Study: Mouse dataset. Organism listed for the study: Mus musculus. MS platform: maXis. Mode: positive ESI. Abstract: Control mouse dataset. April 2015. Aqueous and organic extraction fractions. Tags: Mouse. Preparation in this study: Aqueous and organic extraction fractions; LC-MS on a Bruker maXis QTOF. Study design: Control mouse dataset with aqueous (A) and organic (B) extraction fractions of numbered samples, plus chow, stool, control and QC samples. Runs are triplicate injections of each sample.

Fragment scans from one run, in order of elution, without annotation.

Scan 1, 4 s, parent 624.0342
622.029:100 558.018:4 540.005:15 477.987:6 455.985:4 393.971:3

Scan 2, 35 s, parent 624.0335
622.028:100 558.016:5 540.004:14 477.988:5

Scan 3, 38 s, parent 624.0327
622.029:100 558.013:4 540.004:12 477.989:6 475.993:4 455.986:3 393.973:5

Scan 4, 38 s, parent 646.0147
644.014:100 602.693:8 555.940:8 492.989:10 467.895:9 450.948:8 433.898:10 424.395:10 398.935:9 355.926:8

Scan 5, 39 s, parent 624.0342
624.032:4 622.029:100 558.018:6 540.004:17 477.986:7 455.988:3 393.970:4

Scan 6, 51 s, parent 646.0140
644.001:100 613.366:11 568.468:11 504.992:12 453.385:11 417.926:11 391.981:15 334.398:14 316.937:11 230.963:11

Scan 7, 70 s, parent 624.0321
624.031:4 622.028:100 558.012:4 541.001:3 540.004:12 477.991:5

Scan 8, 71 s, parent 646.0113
644.012:100 528.914:11 520.553:14 490.390:12 454.432:14 419.367:11 410.868:11 401.861:11 381.430:11 377.294:13

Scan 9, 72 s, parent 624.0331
622.028:100 558.014:5 540.006:14 477.988:6 475.993:3 393.969:3

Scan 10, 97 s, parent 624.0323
622.028:100 558.019:5 540.006:14 477.988:4 475.993:3

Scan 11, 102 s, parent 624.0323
624.031:3 622.029:100 558.016:5 540.006:15 477.988:7 475.995:4 393.970:4

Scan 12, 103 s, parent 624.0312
622.029:100 558.016:5 540.006:14 477.992:5 475.992:3 413.974:3 393.971:4 331.954:3

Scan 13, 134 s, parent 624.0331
624.029:4 622.029:100 558.015:5 540.007:13 477.988:6 415.974:3 393.971:4

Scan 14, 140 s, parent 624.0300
624.032:3 622.029:100 558.015:7 540.005:14 477.991:6 475.994:5 455.985:4 393.971:3

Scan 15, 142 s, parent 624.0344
622.029:100 558.017:4 540.004:11 477.987:6 393.971:3

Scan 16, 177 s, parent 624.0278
622.028:100 558.017:5 540.005:15 477.988:5 475.996:4 455.985:4 393.972:4

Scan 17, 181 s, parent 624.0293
624.032:4 622.029:100 558.012:5 540.004:13 477.990:5 475.992:4

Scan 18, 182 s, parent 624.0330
624.034:4 622.029:100 558.016:4 540.008:11 477.989:6 475.992:4 455.988:3 393.969:3

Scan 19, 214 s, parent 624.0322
622.028:100 558.017:4 540.005:14 477.988:4 475.994:3 455.988:4

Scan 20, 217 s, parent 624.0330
622.029:100 558.014:5 540.006:12 477.989:6 475.994:3 455.988:4 393.970:4

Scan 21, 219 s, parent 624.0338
624.032:3 622.029:100 558.020:5 540.007:10 477.988:7 475.992:4 415.971:3 393.970:4

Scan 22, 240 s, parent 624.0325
622.030:100 558.020:5 540.004:13 477.989:6 475.993:4 455.986:4 393.969:3

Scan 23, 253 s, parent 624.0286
624.036:4 622.029:100 558.016:4 540.004:16 477.990:7 475.993:3 455.985:3 413.978:3 393.971:5

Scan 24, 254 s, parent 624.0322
624.028:4 622.029:100 558.014:4 540.006:13 477.988:5 475.991:4 455.983:4 393.973:4

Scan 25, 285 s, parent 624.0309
624.035:5 622.028:100 558.018:6 540.005:16 477.987:6 475.991:3 455.987:4 393.971:6

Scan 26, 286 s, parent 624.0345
624.031:4 622.029:100 558.017:5 541.009:3 540.006:12 477.991:6 475.993:3 455.988:3

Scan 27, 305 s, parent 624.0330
622.028:100 558.013:4 540.004:13 477.989:4 475.995:3 393.970:4

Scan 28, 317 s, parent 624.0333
624.036:4 622.029:100 558.015:6 540.004:12 477.988:6 475.994:6 455.987:3 415.974:4 393.970:3

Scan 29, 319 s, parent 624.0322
624.037:4 622.030:100 558.016:4 540.004:17 477.986:7 475.989:5 393.971:3

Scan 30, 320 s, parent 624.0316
624.031:3 622.029:100 558.016:4 540.004:12 477.988:5 475.995:4 413.978:3 393.969:4 331.949:3

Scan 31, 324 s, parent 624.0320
624.034:4 622.029:100 558.016:4 540.006:12 477.990:4 475.991:3 455.983:4 415.970:3 393.968:4

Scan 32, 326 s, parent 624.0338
622.029:100 558.016:5 540.005:14 477.987:6 455.982:5

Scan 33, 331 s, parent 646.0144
644.013:100 581.818:12 538.700:12 493.931:11 489.421:12 461.328:12 456.518:12 437.513:10 418.842:10 398.959:11

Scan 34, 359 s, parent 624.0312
622.029:100 558.015:5 540.005:12 477.990:4 475.991:3 393.972:3

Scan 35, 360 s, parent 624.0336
622.028:100 558.014:5 540.005:13 477.988:5 475.992:4 455.985:4 393.969:4

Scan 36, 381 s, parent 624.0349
622.031:100 541.008:4 540.007:16 477.990:5 475.996:4 455.991:4 393.969:4

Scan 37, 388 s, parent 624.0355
622.028:100 558.016:5 540.007:14 477.992:7 475.986:5 455.988:4 393.964:3

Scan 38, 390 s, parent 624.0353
624.035:3 622.028:100 558.014:5 540.004:16 477.988:7 455.985:3 415.976:4 413.978:3 393.968:5

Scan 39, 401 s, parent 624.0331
622.028:100 558.013:5 540.009:11 477.987:5 475.991:4

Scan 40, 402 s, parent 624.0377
622.029:100 558.015:3 540.005:11 477.990:9 475.997:3

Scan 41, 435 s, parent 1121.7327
470.223:52 410.131:36 369.139:31 357.140:41 343.154:33 244.093:100 235.110:31 227.101:43 216.096:31 183.112:33

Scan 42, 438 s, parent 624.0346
624.035:3 622.029:100 558.015:6 541.009:3 540.005:12 477.986:6 475.990:5 455.987:5 393.967:4

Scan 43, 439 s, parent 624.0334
624.035:3 622.028:100 558.020:5 540.006:15 477.989:5 393.970:4

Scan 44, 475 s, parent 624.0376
624.036:4 622.028:100 558.013:5 540.003:11 477.991:4 475.995:3 455.985:4

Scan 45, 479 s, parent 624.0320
624.035:4 622.029:100 558.018:4 540.007:16 477.990:5 475.989:4 455.991:4 415.973:3 393.971:4

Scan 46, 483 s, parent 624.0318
624.033:5 622.029:100 558.014:4 540.003:13 477.990:5 455.979:4 393.971:4

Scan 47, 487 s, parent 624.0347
622.029:100 558.016:6 540.006:13 477.988:6 455.985:3 413.980:5

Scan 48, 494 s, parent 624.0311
624.028:3 622.028:100 558.018:6 540.004:14 477.989:6 475.996:4 457.982:3 415.969:3 413.974:5 393.969:3

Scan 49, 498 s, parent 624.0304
624.031:4 622.029:100 558.015:4 540.005:13 477.989:5 455.988:5 393.971:4

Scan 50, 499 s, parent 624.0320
624.035:5 622.029:100 558.017:7 540.007:12 477.996:4 475.989:5 455.988:3

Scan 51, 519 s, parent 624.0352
622.029:100 558.020:6 540.005:13 477.989:7 475.992:5 393.971:4 331.954:3

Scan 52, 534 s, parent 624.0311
624.029:4 622.028:100 558.011:7 541.010:4 540.003:16 477.991:5 475.991:4 455.986:5 415.966:4 393.970:4

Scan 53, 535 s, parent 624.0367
624.038:3 622.029:100 558.015:7 540.005:18 477.987:6 475.994:6 455.984:6 413.978:3 393.966:4

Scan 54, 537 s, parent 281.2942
281.294:100 234.939:14 181.162:11 176.071:11 170.922:11 157.898:10 156.891:11 141.994:12 136.925:11 111.119:13

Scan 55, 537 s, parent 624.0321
624.029:3 622.029:100 558.023:4 541.010:3 540.006:14 477.990:5 393.968:4

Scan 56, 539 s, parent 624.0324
622.029:100 558.011:4 540.005:12 477.990:6 475.992:5

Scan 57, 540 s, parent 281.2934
281.294:100 214.966:16 203.907:8 201.948:9 198.964:9 184.941:8 156.889:12 131.939:9 124.985:8 97.083:9

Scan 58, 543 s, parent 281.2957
281.294:100 250.919:13 230.979:13 202.945:13 196.178:15 174.897:19 156.909:14 139.062:13 133.928:14 97.091:13

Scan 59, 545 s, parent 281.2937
281.294:100 264.079:11 245.223:12 220.978:11 184.934:12 177.020:12 166.954:12 136.932:11 122.948:11 105.072:19

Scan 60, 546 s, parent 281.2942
281.295:100 231.990:10 223.217:10 203.945:10 193.988:10 188.882:11 166.940:10 131.005:10 109.098:11 93.948:11
